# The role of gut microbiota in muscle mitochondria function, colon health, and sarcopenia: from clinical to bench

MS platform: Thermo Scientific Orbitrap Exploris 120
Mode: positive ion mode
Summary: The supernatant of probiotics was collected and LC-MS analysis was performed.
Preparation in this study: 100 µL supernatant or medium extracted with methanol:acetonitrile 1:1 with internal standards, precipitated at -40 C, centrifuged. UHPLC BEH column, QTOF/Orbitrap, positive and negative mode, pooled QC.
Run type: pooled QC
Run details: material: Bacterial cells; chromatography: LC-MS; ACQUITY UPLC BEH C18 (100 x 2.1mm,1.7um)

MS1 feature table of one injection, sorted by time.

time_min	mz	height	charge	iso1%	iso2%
2.25	885.2	2.8e6	-	-	-
2.25	884.6	2.6e6	1	78	-
2.25	899.9	2.3e6	-	-	-
2.25	870.2	2.2e6	-	-	-
2.25	870.5	2.1e6	-	-	-
2.25	745.5	2.0e6	-	-	-
2.25	619.9	1.8e6	1	34	-
2.25	855.5	1.8e6	-	-	-
2.25	855.2	1.6e6	1	76	-
2.25	855.9	1.5e6	-	-	-
2.25	185.1	1.5e6	-	-	-
2.25	118.1	1.4e6	-	-	-
2.25	869.9	1.4e6	-	-	-
2.25	870.9	1.3e6	-	-	-
2.25	529.2	1.3e6	-	-	-
2.25	862.9	1.2e6	-	-	-
2.25	746.0	1.1e6	-	-	-
2.25	848.2	1.1e6	-	-	-
2.25	847.5	1.0e6	-	-	-
2.25	336.2	1.0e6	-	-	-
2.25	457.3	9.8e5	-	-	-
2.25	638.8	9.0e5	-	-	-
2.25	832.5	8.5e5	1	58	-
2.25	832.9	8.2e5	-	-	-
2.25	284.1	7.5e5	-	-	-
2.25	378.2	7.4e5	-	-	-
2.25	752.5	7.0e5	-	-	-
2.25	847.2	6.3e5	-	-	-
2.25	861.5	6.2e5	-	-	-
2.25	876.6	6.0e5	-	-	-
2.25	846.5	5.6e5	-	-	-
2.25	843.5	5.0e5	-	-	-
2.25	906.6	5.0e5	-	-	-
2.26	74.7	6.4e6	-	-	-
2.26	900.6	6.0e6	1	50	-
2.26	885.9	5.6e6	1	58	-
2.26	886.6	5.5e6	-	-	-
2.26	513.3	4.9e6	1	29	-
2.26	360.2	3.7e6	1	21	-
2.26	213.1	3.0e6	-	-	-
2.26	441.3	2.6e6	1	23	-
2.26	911.4	2.4e6	-	-	-
2.26	899.6	2.1e6	-	-	-
2.26	132.1	2.0e6	-	-	-
2.26	484.3	1.8e6	-	-	-
2.26	914.6	1.8e6	-	-	-
2.26	74.8	1.6e6	-	-	-
2.26	431.3	1.5e6	-	-	-
2.26	453.3	1.4e6	-	-	-
2.26	312.2	1.4e6	-	-	-
2.26	447.3	1.4e6	1	29	-
2.26	310.2	1.4e6	-	-	-
2.26	913.9	1.2e6	-	-	-
2.26	899.2	1.2e6	-	-	-
2.26	943.6	1.2e6	-	-	-
2.26	724.0	1.1e6	-	-	-
2.26	928.9	1.1e6	-	-	-
2.26	643.4	1.0e6	-	-	-
2.26	862.2	1.0e6	-	-	-
2.26	861.9	1.0e6	-	-	-
2.26	767.9	9.5e5	-	-	-
2.26	701.9	7.5e5	-	-	-
2.26	661.4	7.3e5	-	-	-
2.26	459.3	7.2e5	-	-	-
2.26	252.1	5.8e5	-	-	-
2.26	263.1	5.5e5	-	-	-
2.26	819.5	5.2e5	-	-	-
2.28	901.2	5.8e6	-	-	-
2.28	900.9	5.4e6	-	-	-
2.28	229.2	3.3e6	-	-	-
2.28	241.2	2.5e6	-	-	-
2.28	900.2	1.7e6	-	-	-
2.28	641.9	1.7e6	-	-	-
2.28	1002.5	1.6e6	1	54	-
2.28	406.2	1.4e6	-	-	-
2.28	226.1	1.2e6	-	-	-
2.28	300.1	1.2e6	-	-	-
2.28	261.1	1.1e6	-	-	-
2.28	767.5	1.0e6	-	-	-
2.28	197.1	8.6e5	-	-	-
2.28	742.5	8.3e5	-	-	-
2.28	822.5	6.9e5	-	-	-
2.28	370.2	6.9e5	-	-	-
2.28	387.3	6.6e5	-	-	-
2.28	876.2	5.0e5	-	-	-
2.28	524.3	4.7e5	-	-	-
2.29	72.3	5.5e6	-	-	-
2.29	485.3	4.3e6	-	-	-
2.29	308.2	4.0e6	-	-	-
2.29	915.2	3.1e6	1	56	-
2.29	354.2	2.2e6	-	-	-
2.29	642.4	1.3e6	-	-	-
2.29	663.9	1.3e6	-	-	-
2.29	116.1	9.1e5	-	-	-
2.29	162.0	6.6e5	-	-	-
2.29	876.9	6.2e5	-	-	-
2.29	927.4	5.9e5	-	-	-
2.30	915.6	5.7e6	1	21	-
2.30	747.4	4.9e6	1	37	-
2.30	123.1	4.0e6	-	-	-
2.30	930.3	3.8e6	1	21	-
2.30	915.9	3.1e6	-	-	-
2.30	930.6	2.8e6	-	-	-
2.30	627.2	2.5e6	-	-	-
2.30	407.2	2.5e6	-	-	-
2.30	174.0	2.0e6	-	-	-
2.30	432.2	1.8e6	-	-	-
2.30	914.2	1.6e6	-	-	-
2.30	769.4	1.5e6	-	-	-
2.30	914.9	1.2e6	-	-	-
2.30	652.9	1.1e6	-	-	-
2.30	686.4	9.8e5	-	-	-
2.30	929.6	8.9e5	-	-	-
2.30	675.4	8.6e5	-	-	-
2.30	265.2	8.0e5	-	-	-
2.30	306.1	7.8e5	-	-	-
2.30	225.1	6.9e5	-	-	-
2.30	905.6	5.8e5	-	-	-
2.30	255.2	5.3e5	-	-	-
2.31	316.1	7.1e6	-	-	-
2.31	929.9	4.2e6	1	41	-
2.31	696.4	3.5e6	-	-	-
2.31	674.9	2.0e6	-	-	-
2.31	572.3	1.3e6	-	-	-
2.31	660.9	1.2e6	1	34	-
2.31	790.0	9.2e5	-	-	-
2.31	928.6	7.8e5	-	-	-
2.31	90.1	7.0e5	-	-	-
2.31	906.2	5.4e5	-	-	-
2.31	702.3	5.4e5	-	-	-
2.31	921.6	5.1e5	-	-	-
2.32	267.1	6.7e6	1	15	-
2.32	469.0	1.6e6	-	-	-
2.32	291.2	1.0e6	-	-	-
2.32	397.2	5.0e5	-	-	-
2.33	944.9	3.7e6	-	-	-
2.33	945.3	2.0e6	-	-	-
2.33	682.9	2.0e6	-	-	-
2.33	944.6	2.0e6	1	59	-
2.33	704.9	1.9e6	-	-	-
2.33	510.3	1.5e6	-	-	-
2.33	705.4	1.3e6	-	-	-
2.33	683.4	9.3e5	-	-	-
2.33	135.1	8.2e5	-	-	-
2.33	921.0	5.4e5	-	-	-
2.34	498.3	6.9e6	-	-	-
2.34	79.6	6.6e6	-	-	-
2.34	433.2	6.5e6	1	22	-
2.34	77.2	6.1e6	-	-	-
2.34	483.6	3.1e6	-	-	-
2.34	959.9	2.6e6	-	-	-
2.34	499.0	2.6e6	-	-	-
2.34	726.9	2.6e6	-	-	-
2.34	959.6	2.1e6	1	39	-
2.34	974.6	2.1e6	-	-	-
2.34	959.3	2.0e6	1	84	-
2.34	77.3	1.7e6	-	-	-
2.34	927.4	1.7e6	1	52	-
2.34	727.4	1.6e6	-	-	-
2.34	697.4	1.6e6	-	-	-
2.34	446.2	1.4e6	-	-	-
2.34	974.0	1.4e6	1	63	-
2.34	834.0	1.2e6	-	-	-
2.34	469.3	1.1e6	-	-	-
2.34	929.3	1.0e6	-	-	-
2.34	789.5	9.6e5	-	-	-
2.34	812.0	8.7e5	-	-	-
2.34	944.3	8.2e5	-	-	-
2.34	958.9	8.1e5	-	-	-
2.34	943.9	7.7e5	-	-	-
2.34	362.2	6.9e5	-	-	-
2.34	724.7	6.4e5	-	-	-
2.34	973.6	6.2e5	-	-	-
2.34	98.9	5.7e5	-	-	-
2.34	675.9	5.2e5	-	-	-
2.35	974.3	2.4e6	-	-	-
2.35	455.2	1.4e6	-	-	-
2.35	746.2	1.2e6	-	-	-
2.35	98.8	1.2e6	-	-	-
2.35	109.1	1.0e6	-	-	-
2.35	973.3	1.0e6	-	-	-
2.35	1003.3	1.0e6	-	-	-
2.35	958.6	7.8e5	-	-	-
2.35	101.3	5.9e5	-	-	-
2.36	498.6	6.1e6	-	-	-
2.36	484.0	3.0e6	-	-	-
2.36	748.9	2.1e6	1	30	-
2.36	989.3	1.3e6	-	-	-
2.36	958.3	9.2e5	-	-	-
2.36	201.1	8.2e5	-	-	-
2.36	856.0	7.9e5	-	-	-
2.36	401.3	7.1e5	-	-	-
2.36	172.1	4.6e5	-	-	-
2.37	82.1	6.5e6	-	-	-
2.37	513.7	4.7e6	-	-	-
2.37	530.3	3.7e6	1	31	-
2.37	658.3	2.5e6	-	-	-
2.37	82.2	2.3e6	-	-	-
2.37	770.9	1.7e6	-	-	-
2.37	84.6	1.6e6	-	-	-
2.37	560.3	1.4e6	-	-	-
2.37	768.3	1.2e6	-	-	-
2.37	988.6	1.2e6	1	75	-
2.37	1018.7	8.2e5	-	-	-
2.37	729.9	8.1e5	-	-	-
2.37	877.6	7.7e5	-	-	-
2.37	878.0	7.7e5	-	-	-
2.37	988.0	6.4e5	-	-	-
2.37	366.2	5.4e5	-	-	-
2.39	86.1	4.1e6	-	-	-
2.39	261.1	4.0e6	-	-	-
2.39	166.1	1.0e6	-	-	-
2.39	493.0	7.1e5	-	-	-
2.40	314.2	3.3e6	-	-	-
2.40	251.1	3.0e6	-	-	-
2.40	120.1	8.9e5	-	-	-
2.40	546.3	8.0e5	-	-	-
2.41	244.1	5.7e6	-	-	-
2.41	506.2	3.1e6	-	-	-
2.41	266.1	1.2e6	-	-	-
2.41	207.1	6.3e5	-	-	-
2.42	302.2	5.4e6	-	-	-
2.42	84.5	4.5e6	-	-	-
2.42	253.1	3.5e6	-	-	-
2.42	86.9	3.1e6	-	-	-
2.42	740.5	2.8e6	1	49	-
2.42	793.4	1.7e6	-	-	-
2.42	763.4	1.6e6	-	-	-
2.42	550.3	1.2e6	-	-	-
2.42	564.3	1.2e6	-	-	-
2.42	477.3	9.5e5	-	-	-
2.42	520.3	9.4e5	-	-	-
2.42	195.1	8.3e5	-	-	-
2.42	171.1	6.6e5	-	-	-
2.42	478.3	5.5e5	-	-	-
2.43	318.2	6.1e6	-	-	-
2.43	89.4	2.3e6	-	-	-
2.43	792.9	1.8e6	1	54	-
2.43	770.9	1.6e6	1	58	-
2.43	785.4	1.3e6	-	-	-
2.43	87.1	1.1e6	-	-	-
2.43	522.3	1.1e6	-	-	-
2.43	324.2	9.8e5	-	-	-
2.43	592.3	8.5e5	1	60	-
2.43	727.9	6.7e5	-	-	-
2.43	786.0	5.9e5	-	-	-
2.44	393.2	6.6e6	1	21	-
2.44	340.2	1.1e6	-	-	-
2.44	551.3	1.0e6	-	-	-
2.44	373.2	9.1e5	-	-	-
2.44	537.0	7.9e5	-	-	-
2.44	197.1	7.2e5	-	-	-
2.44	320.2	6.7e5	-	-	-
2.45	109.1	3.4e6	-	-	-
2.45	814.9	1.5e6	1	58	-
2.45	837.0	1.2e6	1	56	-
2.45	603.3	9.3e5	-	-	-
2.46	762.5	2.5e6	-	-	-
2.46	815.4	1.4e6	-	-	-
2.46	299.2	9.6e5	-	-	-
2.46	155.1	5.9e5	-	-	-
2.46	130.1	5.3e5	-	-	-
2.47	828.0	6.5e6	-	-	-
2.47	221.1	3.4e6	-	-	-
2.47	274.2	2.2e6	-	-	-
2.47	91.8	1.8e6	-	-	-
2.47	548.3	1.7e6	1	40	-
2.47	306.1	1.1e6	-	-	-
2.47	639.3	1.1e6	-	-	-
2.47	89.5	8.5e5	-	-	-
2.47	837.5	7.9e5	-	-	-
2.47	91.9	6.6e5	-	-	-
2.47	730.4	5.5e5	-	-	-
2.49	558.0	4.5e6	-	-	-
2.49	483.2	3.5e6	-	-	-
2.49	457.3	3.0e6	-	-	-
2.49	287.2	2.4e6	-	-	-
2.49	373.2	2.1e6	-	-	-
2.49	238.1	1.8e6	-	-	-
2.49	499.2	1.5e6	-	-	-
2.49	536.7	1.3e6	-	-	-
2.49	173.1	1.1e6	-	-	-
2.49	395.2	7.8e5	-	-	-
2.49	576.3	7.5e5	-	-	-
2.49	181.1	7.2e5	-	-	-
2.49	479.2	7.0e5	-	-	-
2.49	183.1	5.3e5	-	-	-
2.50	216.1	4.0e6	-	-	-
2.50	199.1	3.7e6	-	-	-
2.50	99.1	2.8e6	-	-	-
2.50	314.2	2.6e6	-	-	-
2.50	218.1	1.6e6	-	-	-
2.50	176.1	8.8e5	-	-	-
2.51	431.2	4.1e6	1	15	-
2.51	116.1	2.3e6	-	-	-
2.51	303.2	1.8e6	-	-	-
2.51	153.1	1.2e6	-	-	-
2.51	391.2	9.3e5	-	-	-
2.52	127.1	6.3e6	1	6	-
2.52	613.4	5.8e6	1	39	-
2.52	655.4	4.0e6	-	-	-
2.52	276.1	4.0e6	-	-	-
2.52	350.2	3.8e6	-	-	-
2.52	747.4	3.0e6	1	48	-
2.52	246.2	2.1e6	-	-	-
2.52	802.5	1.5e6	-	-	-
2.52	463.3	1.5e6	-	-	-
2.52	334.1	1.1e6	-	-	-
2.52	366.2	1.0e6	-	-	-
2.53	253.1	7.2e6	1	16	-
2.53	791.5	6.3e6	1	52	-
2.53	937.1	5.7e6	1	21	-
2.53	850.0	5.1e6	-	-	-
2.53	649.3	4.3e6	-	-	-
2.53	423.2	4.1e6	1	22	-
2.53	251.1	2.7e6	-	-	-
2.53	511.3	2.4e6	-	-	-
2.53	344.2	1.8e6	-	-	-
2.53	916.1	1.8e6	-	-	-
2.53	94.3	1.2e6	-	-	-
2.53	262.1	1.1e6	-	-	-
2.53	587.7	1.0e6	-	-	-
2.53	724.4	9.6e5	-	-	-
2.53	829.5	9.0e5	-	-	-
2.53	96.7	8.5e5	-	-	-
2.53	859.0	8.1e5	-	-	-
2.53	1011.6	7.3e5	-	-	-
2.53	677.4	6.5e5	-	-	-
2.54	872.0	3.3e6	-	-	-
2.54	959.6	1.5e6	1	62	-
2.54	981.6	8.0e5	-	-	-
2.54	596.3	7.0e5	-	-	-
2.55	660.1	3.2e6	1	13	-
2.55	443.3	2.9e6	-	-	-
2.55	269.2	2.5e6	-	-	-
2.55	392.2	1.7e6	-	-	-
2.55	646.1	1.3e6	-	-	-
2.55	239.2	9.0e5	-	-	-
2.55	686.4	6.9e5	-	-	-
2.55	982.1	6.2e5	-	-	-
2.55	532.3	5.3e5	-	-	-
2.56	227.1	4.9e6	-	-	-
2.56	516.3	2.6e6	1	34	-
2.56	182.1	2.5e6	-	-	-
2.56	674.4	2.4e6	1	26	-
2.56	660.4	2.1e6	-	-	-
2.56	675.1	1.2e6	-	-	-
2.56	222.2	1.2e6	-	-	-
2.56	193.1	1.2e6	-	-	-
2.56	185.1	1.0e6	-	-	-
2.56	94.3	9.4e5	-	-	-
2.56	464.3	5.9e5	-	-	-
2.56	248.1	5.9e5	-	-	-
2.57	217.1	4.8e6	-	-	-
2.57	616.7	3.0e6	-	-	-
2.57	194.2	2.1e6	-	-	-
2.57	300.2	1.8e6	-	-	-
2.57	174.1	1.1e6	-	-	-
2.57	244.1	5.6e5	-	-	-
2.57	179.1	4.7e5	-	-	-
2.57	223.1	4.6e5	-	-	-
2.59	936.6	6.3e6	1	48	-
2.59	645.4	6.2e6	-	-	-
2.59	645.1	5.5e6	-	-	-
2.59	631.1	5.1e6	-	-	-
2.59	288.2	4.3e6	-	-	-
2.59	659.7	3.5e6	1	31	-
2.59	645.7	3.5e6	-	-	-
2.59	790.4	3.4e6	-	-	-
2.59	958.6	3.1e6	-	-	-
2.59	959.1	2.7e6	1	25	-
2.59	320.2	2.7e6	1	19	-
2.59	187.1	2.7e6	-	-	-
2.59	674.7	2.4e6	-	-	-
2.59	581.4	2.0e6	1	43	-
2.59	421.2	1.7e6	-	-	-
2.59	980.6	1.6e6	-	-	-
2.59	799.5	1.6e6	-	-	-
2.59	689.1	1.6e6	-	-	-
2.59	726.4	1.3e6	-	-	-
2.59	310.2	1.1e6	-	-	-
2.59	573.3	1.1e6	-	-	-
2.59	221.1	9.2e5	-	-	-
2.59	689.8	8.3e5	-	-	-
2.59	595.3	7.8e5	-	-	-
2.59	1002.6	7.2e5	1	61	-
2.59	704.4	6.1e5	-	-	-
2.59	267.1	5.6e5	-	-	-
2.59	1025.1	5.5e5	-	-	-
2.59	165.1	5.1e5	-	-	-
2.59	437.2	5.1e5	-	-	-
2.59	982.5	4.6e5	-	-	-
2.60	393.2	6.5e6	-	-	-
2.60	268.1	5.9e6	-	-	-
2.60	609.4	4.6e6	-	-	-
2.60	274.2	2.5e6	1	14	-
2.60	990.5	2.0e6	1	51	-
2.60	389.2	1.9e6	-	-	-
2.60	301.2	1.8e6	-	-	-
2.60	514.3	1.7e6	-	-	-
